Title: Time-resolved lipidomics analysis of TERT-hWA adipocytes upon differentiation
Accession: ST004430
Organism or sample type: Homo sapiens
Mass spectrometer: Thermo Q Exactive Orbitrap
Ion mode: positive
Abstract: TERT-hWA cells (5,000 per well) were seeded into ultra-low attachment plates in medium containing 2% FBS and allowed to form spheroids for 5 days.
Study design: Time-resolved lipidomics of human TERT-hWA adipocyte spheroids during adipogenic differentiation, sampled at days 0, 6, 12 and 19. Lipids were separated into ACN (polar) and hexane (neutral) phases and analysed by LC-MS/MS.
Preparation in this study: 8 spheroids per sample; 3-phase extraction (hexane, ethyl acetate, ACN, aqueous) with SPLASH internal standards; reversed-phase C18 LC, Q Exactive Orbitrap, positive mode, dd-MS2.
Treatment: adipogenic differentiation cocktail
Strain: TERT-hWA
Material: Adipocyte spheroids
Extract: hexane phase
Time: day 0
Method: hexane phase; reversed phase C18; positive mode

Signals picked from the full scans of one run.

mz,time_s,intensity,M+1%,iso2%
329.8888,2017,1.0e4,-,-
283.8675,2017,9.5e3,-,-
439.8302,2020,1.6e4,-,-
315.9089,2020,1.2e4,-,-
726.6314,2020,1.2e4,-,-
514.7557,2020,1.1e4,-,-
526.7290,2020,1.0e4,-,-
518.7521,2023,1.9e4,-,-
491.8135,2023,1.0e4,-,-
274.2384,2023,8.8e3,-,-
282.2080,2023,8.5e3,-,-
416.9077,2026,1.6e4,-,-
496.7697,2026,1.4e4,-,-
360.9063,2026,1.0e4,-,-
568.7143,2026,9.4e3,-,-
704.6496,2026,9.3e3,-,-
260.0020,2026,8.3e3,-,-
260.2229,2026,7.6e3,-,-
279.0331,2028,1.3e4,-,-
428.7973,2028,9.5e3,-,-
385.8129,2028,8.4e3,-,-
698.7352,2028,8.1e3,-,-
498.7832,2031,1.4e4,-,-
446.7662,2031,1.2e4,-,-
282.1708,2031,9.9e3,-,-
267.2324,2031,9.6e3,-,-
316.0027,2031,9.5e3,-,-
556.7083,2034,1.1e4,-,-
636.7037,2034,1.0e4,-,-
276.1450,2034,9.2e3,-,-
292.9430,2036,1.5e4,-,-
578.6905,2036,1.0e4,-,-
338.2546,2036,1.0e4,-,-
278.1970,2036,9.4e3,-,-
498.7657,2036,8.2e3,-,-
376.2705,2036,7.8e3,-,-
638.7025,2039,1.2e4,-,-
342.9636,2039,1.1e4,-,-
356.8496,2039,1.1e4,-,-
368.2653,2039,1.1e4,-,-
526.7671,2039,9.4e3,-,-
352.2490,2042,9.7e3,-,-
414.7762,2042,9.2e3,-,-
337.8910,2042,9.1e3,-,-
358.2238,2045,1.2e4,-,-
376.8214,2045,1.1e4,-,-
600.6727,2045,1.1e4,-,-
338.2333,2047,9.9e3,-,-
258.9082,2047,9.6e3,-,-
354.9369,2047,9.2e3,-,-
582.7433,2050,1.2e4,-,-
370.8191,2056,1.1e4,-,-
390.2860,2056,8.8e3,-,-
330.1709,2058,1.1e4,-,-
464.2868,2058,8.9e3,-,-
433.8205,2061,1.2e4,-,-
538.1647,2061,9.4e3,-,-
369.3121,2061,9.2e3,-,-
355.2896,2061,8.9e3,-,-
455.8030,2061,8.5e3,-,-
280.1914,2061,8.5e3,-,-
388.3431,2064,7.6e3,-,-
482.7954,2067,9.5e3,-,-
504.7466,2067,9.2e3,-,-
776.7500,2067,8.9e3,-,-
441.8882,2067,8.8e3,-,-
491.3109,2067,8.8e3,-,-
313.1623,2067,8.0e3,-,-
516.6992,2072,1.1e4,-,-
428.7970,2072,9.8e3,-,-
341.8619,2077,8.0e3,-,-
276.2330,2080,1.1e4,-,-
325.8971,2080,1.0e4,-,-
290.2849,2083,1.1e4,-,-
348.2027,2086,1.2e4,-,-
356.2439,2088,8.9e3,-,-
